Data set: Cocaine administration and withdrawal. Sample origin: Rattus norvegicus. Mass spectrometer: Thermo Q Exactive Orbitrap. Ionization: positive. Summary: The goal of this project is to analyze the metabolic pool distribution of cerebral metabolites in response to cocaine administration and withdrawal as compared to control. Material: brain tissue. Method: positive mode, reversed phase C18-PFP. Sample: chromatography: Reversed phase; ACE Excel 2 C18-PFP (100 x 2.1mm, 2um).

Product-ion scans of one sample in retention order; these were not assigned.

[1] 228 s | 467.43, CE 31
strong (>30%): 450.23 458.68
medium (5-30%): 229.66 251.62 273.66 295.48
weak (<5%): 317.68 414.71 436.78

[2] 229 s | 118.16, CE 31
strong (>30%): 72.09

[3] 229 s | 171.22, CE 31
strong (>30%): 89.10
medium (5-30%): 72.07 152.16
weak (<5%): 153.09

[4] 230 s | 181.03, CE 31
strong (>30%): 133.15 134.11
medium (5-30%): 132.35 135.11 148.97 162.03 163.07

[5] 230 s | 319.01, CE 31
strong (>30%): 272.18 277.01 300.15 301.12
medium (5-30%): 150.26 167.14 260.12 261.14 271.37 273.29 278.18 286.18 289.94 302.15

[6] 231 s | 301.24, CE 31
strong (>30%): 133.18 134.11
medium (5-30%): 271.20

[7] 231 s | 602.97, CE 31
strong (>30%): 301.14 302.07 303.14
medium (5-30%): 272.08 300.41 304.22 329.19 330.18 331.20 454.28 564.52 573.27 583.45 585.25

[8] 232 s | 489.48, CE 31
strong (>30%): 472.33
medium (5-30%): 221.16 229.59 251.62 273.55 295.45 436.94 458.76 480.70
weak (<5%): 243.07 339.61

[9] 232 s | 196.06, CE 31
strong (>30%): 150.13
medium (5-30%): 149.32 163.97
weak (<5%): 163.24

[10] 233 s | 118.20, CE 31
strong (>30%): 72.13

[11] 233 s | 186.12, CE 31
strong (>30%): 110.15 167.04 168.09 169.02
medium (5-30%): 123.21 126.15 139.08 140.17 141.04 149.17 151.16 153.04 157.13 170.02

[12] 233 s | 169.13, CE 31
strong (>30%): 150.10 151.13
medium (5-30%): 123.14 136.96 141.13

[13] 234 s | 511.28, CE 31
strong (>30%): 494.25
medium (5-30%): 207.65 221.11 229.52 251.56 273.70 295.49 317.53 449.88 458.68 480.78 502.62
weak (<5%): 177.10 243.03

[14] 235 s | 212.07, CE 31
strong (>30%): 149.01 193.17 194.04 195.10
medium (5-30%): 165.08 166.05 167.12 169.01 175.12 177.17 179.06 180.19 181.12 183.11

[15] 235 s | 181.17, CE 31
strong (>30%): 133.17 134.12 149.01
medium (5-30%): 135.13 162.06 163.10
weak (<5%): 132.31

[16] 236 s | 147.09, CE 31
strong (>30%): 128.07 129.03
medium (5-30%): 85.10 86.12 100.09 101.17 102.16 115.13 118.16 119.14 130.12
weak (<5%): 87.23

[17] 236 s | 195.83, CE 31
strong (>30%): 163.22 163.99
medium (5-30%): 150.10 151.00 177.02 178.06
weak (<5%): 135.18 154.15

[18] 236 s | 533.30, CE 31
strong (>30%): 516.23
medium (5-30%): 177.10 221.05 229.56 243.08 251.62 265.02 273.48 295.47 317.47 472.26 480.78 502.81
weak (<5%): 207.51

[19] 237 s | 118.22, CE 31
strong (>30%): 72.10

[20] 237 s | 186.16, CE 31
strong (>30%): 83.11 110.08 167.11 168.24 169.02
medium (5-30%): 111.14 123.16 129.10 139.11 140.18 151.19 153.07 154.14 157.07

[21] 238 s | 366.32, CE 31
strong (>30%): 320.28
medium (5-30%): 264.22 292.25 293.31 321.31 322.29
weak (<5%): 305.29

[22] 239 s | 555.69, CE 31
strong (>30%): 538.34
medium (5-30%): 177.09 221.11 229.60 243.27 251.52 265.04 273.57 295.45 317.53 493.62 502.85 524.70 537.72

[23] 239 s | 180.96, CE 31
strong (>30%): 133.15 134.14 148.97
medium (5-30%): 135.18 163.08
weak (<5%): 162.06

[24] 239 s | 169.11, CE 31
strong (>30%): 150.13 151.12
medium (5-30%): 123.14 137.00 141.13

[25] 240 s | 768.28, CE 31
strong (>30%): 521.45 574.83 578.00 631.39
medium (5-30%): 399.29 555.38 579.14 622.86 683.42 707.26 708.21 724.46 730.31 756.42

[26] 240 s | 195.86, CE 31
strong (>30%): 163.99
medium (5-30%): 150.16 163.28 177.08 178.07
weak (<5%): 151.07

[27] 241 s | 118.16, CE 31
strong (>30%): 72.14

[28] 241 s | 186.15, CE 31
strong (>30%): 110.11 167.06 168.32 169.04
medium (5-30%): 88.09 123.16 126.17 139.15 140.09 151.03 153.09 154.02 157.13 170.11

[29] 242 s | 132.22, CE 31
strong (>30%): 86.15

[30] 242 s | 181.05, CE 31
strong (>30%): 133.16 134.15 149.06
medium (5-30%): 135.14 162.05 163.14
